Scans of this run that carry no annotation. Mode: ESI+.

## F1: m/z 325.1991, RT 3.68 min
268.218 100
305.177 99
303.142 97
163.110 87
243.055 87
137.097 86
179.109 86
233.175 86
161.098 83
214.144 83
317.197 83
284.146 80
191.193 77
291.196 77
140.066 71
155.105 63
323.334 63
76.041 60
235.061 57
287.130 57
289.202 57
306.206 53

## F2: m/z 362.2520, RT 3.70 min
163.077 100
115.039 70
255.128 62
195.136 58
138.883 56
151.078 56
295.042 55
109.098 54
167.072 54
201.153 54
298.192 54
306.223 53
175.960 52
133.088 51
165.087 51
195.105 47
199.079 47
311.235 47
159.116 46
344.249 46
132.090 45
141.085 44

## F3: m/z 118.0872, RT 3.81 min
118.087 100
90.349 8

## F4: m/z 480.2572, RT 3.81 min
107.049 100
283.171 99
284.176 64
250.809 40
249.116 35
383.068 34
107.065 33
477.248 33
230.153 32
284.988 32
437.278 30
221.138 29
302.194 27
267.131 27
151.110 26
379.156 26
265.163 25
367.919 25
474.914 25
167.106 24
189.126 24
350.182 24

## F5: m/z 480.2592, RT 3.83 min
283.169 100
107.049 95
284.175 65
133.086 57
451.255 49
413.263 46
249.121 45
111.073 44
467.948 44
208.130 43
478.259 42
313.122 42
217.083 41
175.101 40
191.067 40
147.086 40
177.111 39
309.201 38
310.160 38
352.216 38
123.078 37
163.060 37

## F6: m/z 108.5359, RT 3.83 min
98.513 100
97.511 26
87.240 9

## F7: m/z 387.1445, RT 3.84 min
351.118 100
352.220 89
385.221 86
223.160 75
111.075 72
261.071 71
88.064 68
319.094 68
191.078 66
131.048 65
279.106 64
135.081 60
359.110 59
288.060 58
273.064 57
369.188 56
333.210 55
351.229 53
307.097 52
357.124 52
369.132 51
180.989 50

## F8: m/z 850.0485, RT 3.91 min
808.002 100
676.101 35
430.966 33
191.070 33
359.940 33
789.235 32
543.946 31
140.071 30
563.063 30
469.980 29
251.124 28
440.268 27
405.034 27
824.508 27
427.144 26
358.087 26
652.228 26
811.431 25
338.109 25
431.940 25
568.245 25
809.008 25

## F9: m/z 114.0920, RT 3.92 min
114.092 100
96.998 42

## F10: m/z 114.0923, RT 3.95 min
114.095 100
90.949 44
97.031 42

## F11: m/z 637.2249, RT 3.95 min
637.223 100
375.122 52
440.140 50
483.229 49
328.092 48
193.119 46
442.147 45
635.349 45
201.169 44
219.969 44
237.117 44
563.682 44
373.111 43
401.127 42
450.217 42
375.188 40
110.068 39
219.094 39
418.166 38
612.708 38
187.128 37
223.103 36

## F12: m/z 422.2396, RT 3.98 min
261.164 100
227.128 99
387.204 92
217.110 90
351.210 88
369.201 81
403.264 81
171.136 77
363.244 77
143.106 74
243.127 74
245.147 74
275.174 71
277.206 70
103.051 69
159.114 69
187.092 69
175.098 68
308.185 68
385.223 68
333.225 66
325.185 65

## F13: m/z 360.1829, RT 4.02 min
163.076 100
105.036 50
96.033 40
93.070 38
283.166 36
309.216 35
164.102 35
300.111 33
317.690 31
251.067 30
235.873 30
121.132 28
261.184 28
325.164 28
146.104 28
173.082 28
317.212 28
167.108 27
323.192 27
218.169 26
310.181 26
204.086 25

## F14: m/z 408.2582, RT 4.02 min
125.098 100
260.128 53
279.229 50
352.168 49
177.048 47
99.044 45
175.083 45
203.128 44
215.134 44
115.073 42
355.207 42
233.164 40
229.039 39
291.115 38
164.069 37
373.220 37
217.144 37
336.029 37
273.029 36
193.125 35
350.101 34
259.090 33

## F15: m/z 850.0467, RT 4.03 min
808.000 100
850.048 46
668.180 41
508.333 40
233.082 34
848.321 33
578.107 33
371.152 32
845.810 31
471.939 29
161.094 28
189.055 28
231.119 28
367.126 28
383.181 28
183.130 28
805.344 28
811.783 28
848.282 28
511.166 27
282.086 26
647.191 26

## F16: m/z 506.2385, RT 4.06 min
309.147 100
471.203 23
309.205 19
122.053 18
141.087 18
185.095 17
490.749 17
208.087 17
306.154 17
310.153 16
473.253 16
272.110 16
443.168 16
169.062 15
280.106 15
455.255 15
179.083 15
185.118 15
229.087 15
251.203 15
436.140 15
239.090 15

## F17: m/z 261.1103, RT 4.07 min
261.114 100
207.154 35
191.111 35
252.171 34
81.068 30
82.088 29
186.937 27
165.125 25
245.062 15
179.138 13
185.080 10

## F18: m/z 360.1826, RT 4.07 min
163.074 100
105.034 50
164.081 37
217.186 32
217.128 30
156.967 28
134.106 27
167.069 25
300.159 23
123.120 23
343.187 23
279.159 22
249.190 20
341.341 20
279.202 20
283.102 20
181.046 20
185.113 20
269.078 18
327.221 17
93.071 17
323.174 17

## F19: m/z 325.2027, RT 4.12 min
323.184 100
307.208 78
87.045 50
139.110 50
205.056 49
277.212 45
115.073 44
147.078 42
215.128 42
207.148 41
233.100 39
248.130 39
289.188 39
95.090 37
214.138 37
273.179 35
263.169 34
292.164 34
117.092 32
219.138 31
309.170 31
309.943 31

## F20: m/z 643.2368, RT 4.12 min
181.053 100
231.071 57
269.091 53
643.230 53
191.124 48
167.072 47
188.080 45
417.158 44
226.085 43
316.211 42
119.084 41
223.096 41
157.109 40
191.072 40
205.081 40
265.111 40
206.087 39
393.724 39
416.452 38
251.117 37
337.104 37
179.062 36

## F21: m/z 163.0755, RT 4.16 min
105.035 100
163.078 81
160.086 47
143.999 38
144.059 14

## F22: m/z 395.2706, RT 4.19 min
118.087 100
278.192 37
225.108 21
118.015 20
326.265 17
125.062 17
343.916 16
205.116 16
357.252 15
393.196 15
153.091 14
294.166 14
337.108 14
377.334 14
393.266 13
127.109 13
324.028 13
381.230 13
212.069 13
248.206 13
311.137 12
352.160 12

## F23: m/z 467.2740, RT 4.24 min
449.256 100
251.130 74
121.042 70
109.061 63
203.108 59
209.046 58
298.958 57
151.113 55
465.258 55
351.277 51
216.127 50
265.092 50
227.066 50
465.295 49
199.127 48
465.277 47
434.182 44
435.227 44
139.040 43
465.246 43
226.985 42
253.128 42

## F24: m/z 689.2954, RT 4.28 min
689.291 100
563.281 51
508.163 49
355.249 49
155.112 48
338.113 48
137.060 46
613.210 46
167.067 43
431.143 43
539.203 43
140.062 43
278.107 43
278.197 42
223.168 41
687.421 41
125.060 40
209.083 40
463.277 40
651.335 40
592.094 38
249.093 37

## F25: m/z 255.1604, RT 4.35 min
239.156 100
164.081 68
214.089 65
89.061 60
123.112 54
201.098 53
221.109 46
209.150 43
153.094 42
191.171 38
238.110 38
154.124 35
195.028 35
131.075 32
108.137 19
177.109 13
197.113 9

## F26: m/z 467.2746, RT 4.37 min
467.275 100
449.263 47
159.121 37
139.047 36
167.101 32
288.246 32
419.232 31
200.119 30
450.274 30
181.043 29
376.224 29
183.111 29
255.131 29
297.187 29
179.067 28
465.312 28
139.113 27
303.163 26
144.040 26
252.774 26
326.977 26
384.260 26

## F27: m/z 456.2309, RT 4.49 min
143.106 100
394.158 90
310.121 85
375.103 79
205.047 76
149.060 75
195.119 74
369.056 73
137.099 71
384.256 71
279.091 68
322.110 68
135.077 67
156.037 65
180.071 65
193.050 65
305.914 65
397.057 65
197.129 64
413.185 63
170.092 62
283.242 60

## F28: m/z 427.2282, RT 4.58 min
427.231 100
146.060 56
319.020 55
277.189 53
189.132 49
367.168 46
167.098 43
241.135 43
365.156 43
299.154 42
249.115 40
250.173 40
189.014 40
349.208 38
125.100 38
425.244 38
309.096 37
403.132 37
361.242 36
385.167 36
123.078 35
393.200 35

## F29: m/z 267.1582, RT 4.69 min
234.218 100
154.096 99
267.156 60
149.137 55
85.103 50
174.098 46
233.127 43
197.140 35
265.108 35
184.991 35
227.954 34
264.232 34
155.107 33
251.202 32
172.998 31
177.058 29
171.138 28
211.974 28
95.050 26
200.076 26
149.062 24
249.203 24

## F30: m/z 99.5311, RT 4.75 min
97.523 100
90.525 90
88.557 34

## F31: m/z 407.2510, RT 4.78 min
139.048 100
178.139 85
407.253 85
405.261 63
277.196 62
109.100 57
373.215 53
303.152 48
389.272 47
195.108 43
263.208 43
93.068 42
308.003 42
320.855 41
365.178 41
97.099 40
153.091 40
177.053 40
227.120 40
167.062 39
229.102 39
231.192 39

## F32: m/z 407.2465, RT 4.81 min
405.262 100
155.142 77
397.794 77
275.164 76
140.052 75
163.085 72
370.229 71
279.232 70
231.195 67
326.391 64
360.215 64
187.073 63
209.035 59
163.113 56
183.095 56
121.104 55
139.054 54
275.742 54
353.172 54
387.216 52
397.171 52
195.119 51

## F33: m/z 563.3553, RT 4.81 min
371.153 100
511.305 93
151.069 76
163.116 70
155.110 67
499.169 66
89.058 64
269.222 64
261.087 60
282.861 60
297.208 60
239.077 57
356.032 57
357.098 57
489.274 57
177.113 56
191.067 56
529.337 56
279.056 55
177.085 54
470.217 54
509.324 54

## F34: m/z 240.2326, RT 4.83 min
240.235 100
125.134 59
134.058 57
135.070 53
221.162 52
149.060 49
164.077 49
163.073 46
205.084 44
139.038 43
171.115 41
179.090 41
87.076 40
223.117 36
181.126 25
199.166 19

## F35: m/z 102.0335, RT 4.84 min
90.525 100
79.019 84
99.528 73
88.024 62

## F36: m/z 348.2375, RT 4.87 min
171.099 100
313.199 81
189.115 62
297.983 48
295.201 45
113.060 43
314.238 41
201.138 33
203.176 31
314.203 29
231.131 29
235.171 29
265.140 29
244.969 28
330.256 27
109.098 26
183.141 26
291.268 26
313.225 26
261.216 25
283.155 25
97.099 23

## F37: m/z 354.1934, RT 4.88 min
135.084 100
137.092 91
343.150 86
95.082 83
229.180 80
275.950 77
179.072 76
279.195 74
339.111 74
107.085 73
145.091 73
335.245 73
193.119 70
295.196 70
207.068 64
179.104 63
260.124 63
222.112 61
349.309 61
216.925 57
331.210 51
183.095 50

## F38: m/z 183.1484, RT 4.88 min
183.148 100
156.141 60
97.971 33
155.107 33
120.972 31
177.977 31
159.964 30
119.975 29
143.959 26
128.904 26
100.078 25
179.993 25
113.964 24
143.068 16
155.063 14
116.079 6

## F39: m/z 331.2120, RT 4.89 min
149.061 100
189.115 39
151.096 34
125.099 32
277.183 30
294.739 30
295.219 28
284.173 28
113.096 26
279.189 25
292.970 24
205.081 24
206.145 24
313.210 24
199.133 23
143.108 22
314.206 20
123.078 19
172.102 18
296.235 18
313.104 18
171.110 18

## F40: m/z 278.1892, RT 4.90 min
106.078 100
167.081 87
164.062 75
172.141 68
171.081 66
137.964 60
191.089 57
155.078 49
129.071 47
129.091 47
162.038 46
204.089 44
253.957 16

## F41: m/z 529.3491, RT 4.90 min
529.352 100
118.091 36
140.069 36
415.220 34
93.071 33
514.939 31
498.496 31
213.101 30
249.152 30
387.211 30
89.058 29
526.348 28
175.151 27
474.351 27
107.083 27
133.109 27
245.077 27
412.300 27
227.114 26
279.200 26
495.255 26
248.171 26

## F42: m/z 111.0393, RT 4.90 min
100.034 100
88.025 87
79.022 83
97.011 76
99.949 58

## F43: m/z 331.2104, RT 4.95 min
149.058 100
231.216 72
87.045 62
181.126 52
295.230 48
276.958 47
313.192 44
99.082 43
183.133 43
109.098 42
264.119 41
261.139 40
125.031 39
251.903 37
259.212 37
271.104 35
213.191 34
278.223 34
127.076 34
263.034 34
277.216 34
288.098 34

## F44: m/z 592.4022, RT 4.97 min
245.140 100
246.152 77
227.126 76
439.269 76
115.043 63
394.139 60
360.940 58
256.164 58
237.130 57
306.860 56
353.176 56
367.241 56
311.215 55
522.345 53
193.117 52
465.153 51
175.112 50
417.244 50
539.356 50
217.028 50
440.280 50
534.082 49

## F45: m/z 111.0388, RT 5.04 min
88.023 100
74.975 33
92.025 28
100.034 27
79.017 27
94.881 4

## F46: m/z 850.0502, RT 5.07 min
807.990 100
456.303 70
850.041 66
786.628 57
297.928 51
635.972 50
481.134 48
238.954 48
846.792 48
319.933 47
472.988 47
423.172 46
468.959 45
249.909 45
271.143 45
685.114 42
791.207 42
815.445 42
307.170 41
716.780 41
420.286 40
195.097 39

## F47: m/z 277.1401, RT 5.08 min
277.141 100
167.147 42
105.075 37
147.004 35
257.272 32
178.076 31
221.070 30
233.129 29
159.121 29
167.093 29
223.171 24
149.016 23
191.086 21
155.090 20
187.149 18
234.185 15
193.081 11
236.270 4

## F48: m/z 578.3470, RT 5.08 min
578.349 100
575.317 83
543.319 69
225.177 61
177.114 60
576.334 59
113.986 58
372.190 53
375.188 53
172.110 51
223.082 50
540.912 50
373.218 50
371.688 49
184.113 48
435.247 48
255.156 46
528.081 46
557.346 45
231.113 44
525.325 44
227.126 43

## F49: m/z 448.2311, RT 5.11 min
133.064 100
297.134 98
300.976 50
175.098 46
129.054 44
190.924 44
285.186 43
157.099 42
251.105 40
161.141 39
249.083 39
251.168 39
119.086 37
127.076 36
277.163 36
298.137 36
340.907 36
446.185 36
390.214 34
213.150 33
285.099 32
333.166 32

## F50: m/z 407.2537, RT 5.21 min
407.254 100
121.040 36
389.246 25
195.033 17
135.120 16
115.037 16
266.139 16
311.180 15
374.195 15
90.980 14
99.080 14
131.087 14
179.072 13
251.196 11
405.247 11
281.116 10
294.176 9
390.247 9
391.157 9
391.212 9
371.190 9
379.238 8

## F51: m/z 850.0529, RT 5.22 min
808.010 100
487.250 58
850.048 57
696.956 54
461.243 46
808.513 42
343.209 40
675.981 40
173.092 35
441.048 34
527.031 34
555.322 34
133.097 33
396.226 33
483.313 32
361.235 32
627.315 32
635.993 31
721.413 31
207.119 30
261.078 30
441.299 30

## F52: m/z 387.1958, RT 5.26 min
387.200 100
332.133 27
175.011 23
213.194 22
343.231 22
232.084 19
277.219 18
193.122 17
245.056 17
298.161 17
331.170 16
332.249 16
372.336 15
315.236 15
334.078 15
123.136 13
155.102 13
176.012 13
331.127 13
189.162 13
297.218 12
151.147 12

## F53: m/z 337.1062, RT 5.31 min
337.104 100
233.811 40
258.195 39
267.161 36
273.147 34
247.083 31
335.178 31
189.104 30
203.057 30
97.064 28
190.112 28
213.897 27
330.187 26
264.118 25
151.093 25
178.046 24
291.159 23
277.087 22
335.329 21
140.066 19
222.079 19
301.234 19

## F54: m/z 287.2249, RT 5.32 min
268.264 100
187.024 39
227.195 39
241.141 39
212.029 38
147.115 37
197.182 36
271.280 36
111.115 34
178.168 34
253.220 32
277.176 32
269.267 29
166.095 28
271.169 28
164.969 27
169.978 26
285.280 25
207.211 24
270.276 20
271.218 18
130.060 4

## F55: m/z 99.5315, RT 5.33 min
97.027 100
99.530 89
90.527 42
80.991 40

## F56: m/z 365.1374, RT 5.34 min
365.132 100
150.149 55
130.049 52
153.126 51
346.883 42
140.069 41
305.170 39
169.015 36
329.227 35
197.132 33
190.115 31
306.996 30
307.125 30
332.202 30
184.097 29
306.251 28
235.238 27
296.232 26
331.196 25
246.886 19
222.925 16
149.133 15

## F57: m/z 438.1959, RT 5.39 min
438.190 100
176.065 38
121.041 31
111.027 29
327.174 29
137.097 28
436.248 26
386.234 25
421.229 25
173.092 24
223.103 24
239.130 24
141.092 24
420.319 24
310.234 23
367.260 23
118.086 23
391.165 23
395.185 22
125.096 21
308.115 21
207.096 20

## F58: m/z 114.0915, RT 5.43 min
114.093 100
91.888 20
100.993 20

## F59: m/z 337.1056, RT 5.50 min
337.102 100
335.209 57
239.194 51
100.080 48
249.159 40
187.130 36
288.908 33
176.073 32
317.187 32
241.187 31
210.898 28
201.169 27
277.103 26
203.062 26
321.001 15
133.081 12
309.104 10
234.757 4

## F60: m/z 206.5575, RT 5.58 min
105.032 100
197.015 35
195.050 30
161.993 28
160.988 24
204.058 23
188.122 18
195.078 8
195.834 7

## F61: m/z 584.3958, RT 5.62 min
284.188 100
302.239 19
107.085 19
305.212 19
285.192 18
301.222 17
534.358 16
177.114 15
285.226 15
117.090 14
408.245 14
527.231 14
303.100 14
297.170 14
239.742 13
209.155 13
243.121 13
176.865 13
101.063 12
307.156 12
482.762 12
136.181 12

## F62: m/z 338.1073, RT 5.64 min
338.107 100
263.989 15
336.105 12
321.179 11
217.160 10
336.185 9
293.215 9
323.263 9
205.090 9
223.103 9
305.177 9
115.073 7
304.216 7
335.905 4
336.309 3
331.214 3

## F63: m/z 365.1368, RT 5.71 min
365.139 100
349.242 54
217.116 48
312.240 48
115.109 46
238.217 46
234.133 43
217.010 42
330.972 38
158.087 38
251.143 38
258.105 38
312.271 38
243.096 37
236.126 36
341.126 34
163.111 33
195.119 33
359.141 33
345.245 32
154.927 31
295.159 31

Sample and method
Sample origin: Homo sapiens
MS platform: maXis
Clinical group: healthy
Material: skin swab, Face
Treatment: personal products resumed
Time: week 9
Method: C18 positive ESI, maXis Q-TOF
Data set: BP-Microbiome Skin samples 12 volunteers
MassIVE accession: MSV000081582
